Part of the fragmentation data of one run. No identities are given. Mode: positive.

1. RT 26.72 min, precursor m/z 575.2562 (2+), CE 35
(175.160,12), (269.279,7), (337.052,44), (352.496,9), (353.154,35)
(399.178,100), (413.198,16), (445.508,13), (463.583,13), (468.306,9)
(481.814,8), (512.376,7), (531.315,9), (556.348,20), (557.307,39)
(558.304,12), (565.101,10), (716.591,10), (773.051,10), (792.485,6)
(874.285,6), (934.593,6)

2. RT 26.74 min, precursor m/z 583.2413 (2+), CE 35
(361.142,100), (376.324,13), (383.197,11), (401.200,12), (406.871,28)
(407.497,13), (421.265,24), (442.550,11), (451.013,17), (460.113,21)
(467.248,25), (484.994,24), (493.095,16), (505.212,17), (523.239,26)
(537.061,12), (539.461,13), (547.302,24), (548.901,10), (564.291,16)
(565.250,40), (741.686,19)

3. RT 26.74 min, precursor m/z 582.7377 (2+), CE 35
(245.308,33), (359.212,100), (360.156,80), (377.788,15), (406.427,25)
(436.994,17), (439.898,24), (445.346,25), (451.054,15), (454.219,22)
(458.155,26), (481.484,19), (501.547,42), (517.567,15), (538.206,40)
(546.422,25), (558.726,24), (564.239,64), (565.220,24), (572.901,55)
(573.592,19), (919.729,33)

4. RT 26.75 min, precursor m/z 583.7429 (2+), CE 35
(259.232,13), (352.169,19), (360.972,100), (407.162,29), (421.137,23)
(435.162,14), (455.383,17), (472.149,49), (479.036,18), (481.263,18)
(493.510,14), (523.055,19), (538.216,24), (539.171,15), (541.144,38)
(560.557,17), (565.583,48), (566.369,32), (570.869,15), (575.482,15)
(739.059,18), (743.449,28)

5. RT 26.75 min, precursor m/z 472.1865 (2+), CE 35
(250.031,6), (331.034,4), (361.016,100), (362.180,2), (438.954,3)
(499.208,7)

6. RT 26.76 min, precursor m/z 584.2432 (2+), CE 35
(251.119,33), (344.049,22), (346.258,16), (360.916,27), (361.656,100)
(407.169,36), (422.420,20), (450.322,17), (455.153,34), (471.798,46)
(472.744,29), (503.198,27), (509.020,19), (524.177,35), (540.419,49)
(547.539,15), (565.242,32), (566.215,45), (567.251,20), (575.286,20)
(675.694,41), (682.957,25)

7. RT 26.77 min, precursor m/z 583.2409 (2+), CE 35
(271.206,10), (308.159,14), (317.052,9), (361.095,100), (407.197,12)
(411.079,8), (421.052,12), (437.328,11), (438.360,8), (439.276,11)
(455.236,7), (467.298,8), (472.027,41), (486.141,13), (499.123,9)
(504.250,9), (524.402,7), (565.356,28), (566.262,30), (665.405,12)
(702.425,19), (721.103,9)

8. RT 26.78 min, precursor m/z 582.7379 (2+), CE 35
(230.401,18), (246.426,16), (302.311,34), (358.948,100), (360.176,79)
(377.389,19), (379.191,14), (391.232,14), (392.288,16), (407.425,21)
(451.110,18), (462.301,36), (484.099,38), (497.077,24), (527.464,30)
(536.083,24), (538.282,24), (545.916,30), (564.331,75), (565.234,33)
(791.970,23), (920.445,14)

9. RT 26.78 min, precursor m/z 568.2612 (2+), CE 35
(275.919,4), (276.996,4), (334.162,3), (358.226,18), (400.083,4)
(405.642,5), (406.455,4), (434.285,5), (436.218,4), (438.206,10)
(475.814,5), (478.190,3), (482.335,4), (508.175,3), (528.671,3)
(550.161,100), (556.010,4), (673.149,6), (676.332,7), (699.526,6)
(703.736,7), (706.805,3)

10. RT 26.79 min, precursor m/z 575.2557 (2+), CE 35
(244.173,5), (246.144,4), (304.814,5), (337.010,17), (353.367,4)
(399.196,100), (428.563,7), (429.457,6), (432.310,4), (444.495,3)
(455.158,4), (459.333,3), (480.496,3), (486.380,4), (515.739,4)
(544.648,4), (555.605,15), (557.253,29), (558.119,6), (563.660,4)
(785.038,7), (843.816,4)

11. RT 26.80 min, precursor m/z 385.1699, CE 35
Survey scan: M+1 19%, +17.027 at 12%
(145.036,8), (163.024,13), (205.139,12), (213.077,22), (222.874,46)
(242.239,10), (251.882,15), (253.194,19), (263.947,5), (270.132,5)
(274.300,45), (304.177,5), (311.302,5), (324.292,6), (325.061,60)
(339.174,9), (349.180,12), (353.150,5), (354.895,11), (366.113,5)
(367.125,100), (368.149,9)

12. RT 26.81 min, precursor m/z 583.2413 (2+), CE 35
(274.737,11), (331.091,14), (352.244,16), (360.989,100), (404.219,14)
(407.153,15), (410.557,10), (421.346,20), (422.303,21), (471.776,75)
(472.418,21), (486.934,16), (490.013,17), (522.059,10), (530.362,13)
(544.906,12), (550.567,22), (552.776,12), (565.323,51), (566.157,25)
(567.317,10), (643.600,10)

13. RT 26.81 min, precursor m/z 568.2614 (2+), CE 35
(305.936,3), (319.443,7), (345.422,8), (358.229,23), (388.165,4)
(391.914,4), (406.380,7), (436.222,5), (437.202,5), (438.285,6)
(450.270,4), (452.685,4), (469.853,5), (495.400,5), (508.407,4)
(524.036,5), (545.189,5), (550.221,100), (556.111,6), (557.429,4)
(692.219,3), (703.721,4)

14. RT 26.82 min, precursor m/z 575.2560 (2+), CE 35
(269.097,5), (336.870,12), (352.879,7), (371.168,5), (399.113,100)
(424.680,8), (440.928,12), (441.751,9), (443.362,6), (451.497,7)
(459.452,17), (461.357,7), (492.354,6), (496.232,8), (518.382,6)
(539.209,5), (557.311,9), (558.497,10), (648.484,7), (729.896,12)
(731.922,9), (733.817,8)

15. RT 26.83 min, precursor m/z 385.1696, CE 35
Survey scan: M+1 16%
(127.028,6), (162.995,12), (184.088,5), (213.090,25), (222.986,42)
(224.037,5), (249.969,8), (252.026,10), (253.269,10), (270.297,14)
(274.128,49), (288.918,3), (323.093,5), (324.401,11), (325.080,55)
(336.853,10), (346.086,4), (348.934,3), (356.804,5), (363.390,5)
(367.146,100), (376.008,6)

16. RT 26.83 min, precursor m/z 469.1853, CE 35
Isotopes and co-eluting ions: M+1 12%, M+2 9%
(229.017,3), (246.931,9), (289.026,4), (307.075,29), (318.893,2)
(331.097,5), (349.064,20), (366.952,11), (391.019,25), (409.111,100)
(451.078,6)

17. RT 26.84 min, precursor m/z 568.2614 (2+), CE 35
(245.164,4), (276.052,4), (276.957,4), (322.126,5), (358.371,41)
(370.539,5), (406.291,8), (436.107,5), (437.806,8), (439.237,9)
(455.307,5), (466.698,7), (469.788,6), (508.196,12), (524.254,10)
(528.073,9), (549.707,26), (550.310,100), (551.284,7), (555.679,6)
(698.411,11), (703.585,23)

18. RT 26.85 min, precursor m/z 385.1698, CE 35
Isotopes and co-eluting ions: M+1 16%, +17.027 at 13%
(163.066,10), (173.168,7), (213.188,18), (223.106,23), (252.003,11)
(253.137,5), (254.265,9), (259.071,6), (270.084,14), (272.835,13)
(273.990,55), (297.097,5), (310.373,5), (325.031,33), (327.331,7)
(339.223,7), (341.187,5), (349.290,7), (357.235,4), (367.214,100)
(368.185,4), (378.888,11)

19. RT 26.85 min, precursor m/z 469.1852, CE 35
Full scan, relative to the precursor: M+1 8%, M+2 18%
(229.021,3), (247.042,8), (289.004,3), (307.087,27), (318.926,3)
(331.192,4), (349.112,19), (367.001,11), (391.056,25), (409.060,100)
(451.177,5)

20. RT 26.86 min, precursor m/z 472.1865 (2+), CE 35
(249.956,6), (331.072,3), (361.014,100), (361.749,7), (439.053,3)
(499.127,6)

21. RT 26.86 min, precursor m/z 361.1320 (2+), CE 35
(126.916,3), (145.007,10), (162.877,21), (199.158,9), (220.015,11)
(223.042,14), (249.933,100), (271.167,6), (295.170,3), (301.130,6)
(310.055,13), (315.233,3), (325.128,4), (330.348,5), (331.028,26)
(343.236,3), (379.093,7), (439.027,32), (499.089,67)

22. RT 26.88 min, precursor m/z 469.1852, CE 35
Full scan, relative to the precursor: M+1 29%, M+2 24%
(228.979,3), (247.041,7), (288.949,4), (306.922,31), (318.877,3)
(331.071,4), (349.044,17), (366.971,10), (391.061,24), (409.042,100)
(450.957,6)

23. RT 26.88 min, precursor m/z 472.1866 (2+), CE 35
(250.069,5), (330.989,3), (360.993,100), (361.651,6), (439.160,3)
(499.147,8)

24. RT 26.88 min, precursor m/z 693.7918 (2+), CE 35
(306.735,12), (371.365,16), (427.006,17), (456.179,14), (472.153,26)
(473.849,17), (513.327,17), (521.485,13), (546.272,14), (575.431,14)
(596.115,32), (634.294,39), (638.745,18), (676.274,55), (677.173,100)
(680.596,29), (682.227,99), (682.944,17), (719.496,19), (868.749,11)
(902.271,48), (987.427,22)

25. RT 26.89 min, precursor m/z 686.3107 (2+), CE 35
(330.072,34), (335.153,18), (362.319,19), (390.437,16), (405.747,19)
(406.361,16), (407.174,34), (438.024,26), (463.061,31), (514.264,46)
(515.060,16), (557.160,16), (632.088,18), (639.727,25), (642.202,24)
(643.511,22), (649.617,55), (668.405,100), (669.078,15), (671.128,39)
(671.964,47), (1046.566,15)

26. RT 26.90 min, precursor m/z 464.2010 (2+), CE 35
(242.124,11), (353.053,100)

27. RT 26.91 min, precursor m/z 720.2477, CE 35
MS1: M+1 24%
(252.186,21), (271.287,20), (293.860,19), (426.263,11), (440.105,14)
(464.699,25), (474.401,13), (504.233,13), (509.119,26), (513.979,14)
(533.593,13), (573.632,11), (581.450,11), (583.397,23), (587.574,100)
(599.071,13), (603.285,14), (606.431,15), (631.210,23), (675.681,10)
(702.404,42), (710.412,28)

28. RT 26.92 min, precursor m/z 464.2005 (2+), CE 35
(242.169,11), (353.127,100)

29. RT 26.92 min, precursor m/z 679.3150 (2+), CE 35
(245.051,40), (281.208,28), (297.283,39), (399.182,30), (472.519,23)
(475.255,43), (477.216,100), (494.130,23), (496.218,44), (501.192,24)
(540.955,29), (546.313,51), (547.348,41), (568.041,34), (574.870,44)
(632.048,36), (643.007,43), (645.836,24), (647.337,97), (661.455,39)
(738.123,21), (742.818,37)

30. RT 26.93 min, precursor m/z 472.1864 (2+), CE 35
(250.083,6), (330.948,3), (361.082,100), (499.090,7)

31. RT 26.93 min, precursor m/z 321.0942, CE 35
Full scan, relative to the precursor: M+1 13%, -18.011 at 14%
(236.102,100)

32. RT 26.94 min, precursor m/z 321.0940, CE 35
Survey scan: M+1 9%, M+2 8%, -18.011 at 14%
(236.151,100), (303.119,2)

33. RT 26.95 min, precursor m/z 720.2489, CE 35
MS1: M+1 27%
(272.142,24), (273.317,31), (377.413,64), (407.309,28), (439.335,48)
(439.976,30), (455.373,31), (456.364,26), (476.269,26), (505.400,50)
(509.431,37), (530.929,37), (544.423,36), (552.488,23), (587.631,57)
(588.294,50), (606.410,57), (614.664,24), (628.305,21), (640.307,21)
(684.602,32), (702.491,100)

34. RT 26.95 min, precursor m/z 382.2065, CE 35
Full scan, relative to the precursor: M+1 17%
(213.182,100), (214.220,34), (220.159,14), (236.063,7), (251.268,12)
(252.245,6), (266.035,10), (271.105,27), (276.075,10), (280.070,13)
(286.278,6), (297.326,6), (299.312,7), (306.192,7), (310.233,8)
(316.215,9), (337.181,10), (354.307,7), (355.287,23), (364.223,73)
(365.263,22), (367.311,6)

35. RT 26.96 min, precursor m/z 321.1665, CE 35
(236.170,100)

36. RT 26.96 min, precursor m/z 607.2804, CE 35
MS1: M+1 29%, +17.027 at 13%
(230.218,27), (367.001,70), (385.159,52), (387.261,18), (400.945,49)
(414.982,31), (437.933,21), (439.320,42), (473.229,44), (474.432,23)
(478.376,23), (487.109,27), (492.471,19), (501.186,30), (526.732,17)
(532.394,28), (567.722,29), (571.204,16), (586.365,21), (588.579,66)
(589.203,100), (590.348,42)

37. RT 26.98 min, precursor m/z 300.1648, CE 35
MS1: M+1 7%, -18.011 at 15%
(103.018,4), (121.009,100), (137.980,12), (246.189,3), (281.940,17)
(282.840,42), (286.103,7)

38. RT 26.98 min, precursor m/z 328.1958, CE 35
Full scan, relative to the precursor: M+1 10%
(102.952,6), (121.042,100), (150.006,3), (165.896,8), (282.176,6)
(282.968,4), (310.134,8), (318.976,3)

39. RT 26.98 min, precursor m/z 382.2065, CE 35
(166.976,14), (213.173,100), (214.127,32), (218.945,20), (220.091,23)
(237.737,14), (248.172,8), (250.262,16), (252.983,17), (266.201,11)
(267.108,13), (271.914,9), (282.266,12), (292.963,70), (321.878,37)
(329.385,9), (346.233,13), (352.263,7), (356.066,11), (364.258,91)
(365.303,20), (373.032,12)

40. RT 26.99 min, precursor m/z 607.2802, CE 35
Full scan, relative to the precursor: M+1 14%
(235.279,19), (271.270,21), (367.395,29), (385.081,87), (423.226,32)
(425.433,20), (438.156,61), (439.215,52), (478.233,35), (493.307,37)
(499.152,42), (509.195,80), (518.125,20), (526.261,31), (535.331,39)
(539.968,45), (544.514,25), (564.319,20), (580.007,33), (588.961,100)
(589.746,24), (598.422,38)

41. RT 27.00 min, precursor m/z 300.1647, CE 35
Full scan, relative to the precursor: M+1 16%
(102.943,4), (121.056,100), (138.087,7), (286.179,3)

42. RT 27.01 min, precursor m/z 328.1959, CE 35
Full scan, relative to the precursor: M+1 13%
(102.926,5), (121.048,100), (148.832,3), (150.083,2), (166.123,4)
(282.793,3), (310.269,6), (311.052,3), (319.015,3)

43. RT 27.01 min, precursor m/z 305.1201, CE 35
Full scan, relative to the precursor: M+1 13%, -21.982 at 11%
(143.066,100), (165.039,3), (170.964,4), (175.058,7), (176.065,3)
(185.127,18), (201.108,2), (203.015,32), (215.105,2), (239.004,3)
(258.953,3), (259.800,2), (263.197,3), (272.340,3), (286.196,21)
(287.249,18)

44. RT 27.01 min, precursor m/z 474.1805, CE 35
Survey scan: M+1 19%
(230.988,9), (248.783,13), (357.086,4), (362.178,4), (362.915,6)
(374.263,3), (375.020,17), (392.200,5), (392.939,49), (403.299,2)
(410.240,15), (410.848,100), (421.002,3), (455.756,4), (456.510,4)

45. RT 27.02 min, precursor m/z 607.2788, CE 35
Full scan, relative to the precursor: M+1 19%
(248.153,61), (365.859,45), (367.081,25), (385.147,100), (403.383,40)
(438.770,19), (474.180,40), (475.256,25), (478.194,31), (484.401,37)
(515.749,51), (531.315,20), (545.376,29), (552.619,20), (553.601,33)
(562.488,42), (564.951,24), (570.436,41), (574.249,40), (587.037,25)
(589.455,40), (598.167,92)

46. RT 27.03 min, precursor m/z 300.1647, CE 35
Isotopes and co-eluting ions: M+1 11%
(103.049,5), (120.950,100), (138.036,6), (282.714,48), (286.188,2)

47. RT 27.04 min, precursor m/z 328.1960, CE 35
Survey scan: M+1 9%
(103.071,8), (120.994,100), (166.081,3), (282.812,6), (310.101,5)
(311.067,3)

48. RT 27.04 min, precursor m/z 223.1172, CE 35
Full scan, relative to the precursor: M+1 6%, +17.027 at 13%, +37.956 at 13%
(145.007,14), (152.017,2), (162.873,100), (176.967,3), (181.930,2)
(205.072,7), (206.940,10)

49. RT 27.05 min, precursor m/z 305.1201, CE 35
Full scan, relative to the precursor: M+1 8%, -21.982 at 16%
(142.910,100), (170.934,3), (185.064,19), (185.962,3), (203.179,14)
(259.165,4), (261.309,5), (263.269,2), (269.208,5), (286.183,7)
(287.184,14)

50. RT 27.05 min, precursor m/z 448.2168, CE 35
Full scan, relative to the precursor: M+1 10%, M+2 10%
(166.035,100)

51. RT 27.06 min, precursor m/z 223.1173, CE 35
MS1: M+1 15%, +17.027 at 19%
(144.955,16), (152.171,5), (162.925,100), (176.950,4), (181.990,3)
(204.941,10), (207.033,15)

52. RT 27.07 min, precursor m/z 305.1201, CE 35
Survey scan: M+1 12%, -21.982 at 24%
(143.032,100), (161.127,6), (171.005,4), (184.968,12), (203.033,22)
(245.059,2), (286.148,10), (287.249,8), (296.083,3)

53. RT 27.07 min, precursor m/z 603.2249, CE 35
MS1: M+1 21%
(208.145,4), (248.259,8), (321.224,2), (322.887,17), (337.073,3)
(340.863,11), (375.280,4), (379.202,3), (381.070,4), (404.242,2)
(452.058,100), (474.222,5), (492.135,27), (532.132,9), (540.599,7)
(541.308,3), (545.965,3), (559.283,8), (580.280,4), (584.476,5)
(585.338,4), (586.303,3)

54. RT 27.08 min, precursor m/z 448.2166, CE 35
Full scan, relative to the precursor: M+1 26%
(166.024,100)

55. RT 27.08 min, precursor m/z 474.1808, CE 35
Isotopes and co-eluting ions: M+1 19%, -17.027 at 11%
(231.054,8), (249.067,9), (356.981,3), (374.422,6), (375.066,14)
(392.893,51), (410.309,20), (410.910,100), (456.431,4)

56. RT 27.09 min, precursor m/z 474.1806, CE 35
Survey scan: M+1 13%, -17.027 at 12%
(230.898,10), (248.813,11), (357.123,2), (374.443,4), (375.113,14)
(392.331,8), (392.936,52), (410.185,17), (410.895,100)

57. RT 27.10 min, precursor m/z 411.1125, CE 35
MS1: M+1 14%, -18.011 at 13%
(213.092,25), (231.093,15), (248.863,36), (261.053,21), (276.946,12)
(289.087,4), (294.953,5), (305.140,4), (309.170,4), (310.280,3)
(320.994,21), (349.212,5), (351.190,6), (357.020,6), (365.152,5)
(366.192,3), (367.097,5), (374.347,6), (375.131,10), (392.358,27)
(393.139,100), (401.153,4)

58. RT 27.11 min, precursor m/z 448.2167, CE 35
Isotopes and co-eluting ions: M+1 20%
(165.990,100)

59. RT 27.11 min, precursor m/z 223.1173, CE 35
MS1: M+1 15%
(144.983,13), (152.111,5), (162.934,100), (177.117,3), (181.811,2)
(205.044,9), (207.004,17)

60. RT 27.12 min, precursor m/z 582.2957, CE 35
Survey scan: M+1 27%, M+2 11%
(316.866,27), (344.393,59), (380.219,16), (394.479,18), (398.784,19)
(406.326,14), (408.178,17), (414.674,13), (420.220,13), (436.323,57)
(440.310,13), (447.867,18), (453.097,15), (454.723,24), (462.170,17)
(471.518,33), (501.298,26), (518.899,34), (524.423,21), (536.131,18)
(564.225,100), (568.647,78)

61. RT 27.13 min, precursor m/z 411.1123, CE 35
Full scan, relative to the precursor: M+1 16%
(127.049,3), (213.075,26), (231.195,14), (249.079,20), (260.919,8)
(277.017,18), (289.160,3), (290.797,5), (294.910,5), (304.816,4)
(309.074,4), (310.350,4), (321.030,11), (344.219,4), (349.220,8)
(356.973,4), (374.262,7), (375.004,9), (392.273,20), (393.055,100)
(401.491,7), (402.395,6)

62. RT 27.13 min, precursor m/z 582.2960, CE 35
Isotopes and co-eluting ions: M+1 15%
(285.340,42), (304.371,50), (305.786,51), (334.228,72), (338.146,45)
(360.211,76), (364.204,61), (383.359,92), (385.387,72), (389.931,39)
(454.409,58), (460.316,41), (467.301,55), (489.409,61), (493.340,46)
(516.202,65), (533.933,84), (536.783,66), (563.927,61), (564.601,67)
(570.478,59), (573.366,100)

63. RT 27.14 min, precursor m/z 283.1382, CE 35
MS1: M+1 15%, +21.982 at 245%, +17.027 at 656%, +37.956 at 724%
(95.023,11), (109.030,14), (121.098,8), (123.038,5), (133.162,6)
(134.925,22), (137.050,7), (149.122,19), (166.021,6), (187.103,8)
(198.897,6), (213.167,15), (227.081,7), (236.940,37), (242.025,7)
(247.298,30), (253.279,12), (255.189,15), (259.814,8), (261.099,5)
(265.072,100), (266.164,5)

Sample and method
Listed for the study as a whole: Petroselinum crispum, blank sample
Mass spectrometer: LTQ-FT (Thermo Fisher Scientific)
This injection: tissue: shoot; organism: Petroselinum crispum; treatment: cultivation shelf grown
Study: LC-MS analysis of parsley
